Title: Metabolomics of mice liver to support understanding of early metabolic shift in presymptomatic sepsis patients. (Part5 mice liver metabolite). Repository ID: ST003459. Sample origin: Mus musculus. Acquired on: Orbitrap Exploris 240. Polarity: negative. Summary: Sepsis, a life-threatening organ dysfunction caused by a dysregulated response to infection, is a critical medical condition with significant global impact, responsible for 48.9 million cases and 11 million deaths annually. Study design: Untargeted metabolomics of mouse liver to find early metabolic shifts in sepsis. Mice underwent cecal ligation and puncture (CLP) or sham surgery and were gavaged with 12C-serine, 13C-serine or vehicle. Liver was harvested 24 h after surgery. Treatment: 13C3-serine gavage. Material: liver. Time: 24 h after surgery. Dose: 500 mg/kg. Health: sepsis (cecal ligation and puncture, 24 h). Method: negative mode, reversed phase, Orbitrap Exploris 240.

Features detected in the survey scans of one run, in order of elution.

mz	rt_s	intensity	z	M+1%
341.968	392	9.6e4	-	-
440.035	392	7.0e4	-	-
331.939	392	6.7e4	-	-
321.911	392	4.9e4	-	-
279.968	392	4.7e4	-	-
535.203	393	7.1e4	-	-
655.416	393	5.8e4	-	-
478.181	393	4.8e4	-	-
385.246	393	1.7e5	-	-
419.197	393	1.7e5	-	-
600.287	393	1.2e5	-	-
780.918	393	1.1e5	2	84
533.191	393	7.0e4	-	-
457.190	393	6.8e4	-	-
532.300	393	4.5e4	-	-
632.319	394	1.3e5	1	38
779.889	394	6.5e4	2	83
472.278	394	6.1e4	-	-
330.204	395	1.8e5	-	-
599.198	395	1.7e5	-	-
710.335	395	1.6e5	-	-
444.197	395	1.2e5	-	-
514.300	395	1.1e5	-	-
521.181	395	9.0e4	-	-
642.348	395	8.7e4	-	-
659.338	395	8.2e4	-	-
430.181	395	6.8e4	-	-
544.188	395	5.9e4	-	-
316.188	395	1.8e5	-	-
931.454	395	1.4e5	1	52
431.215	395	8.4e4	-	-
472.058	395	6.4e4	-	-
458.262	395	3.9e4	-	-
586.268	396	2.5e5	-	-
357.164	396	2.5e5	-	-
343.096	396	2.3e5	-	-
368.036	396	2.2e5	-	-
544.372	396	1.6e5	-	-
414.186	396	1.5e5	1	17
311.159	396	1.5e5	-	-
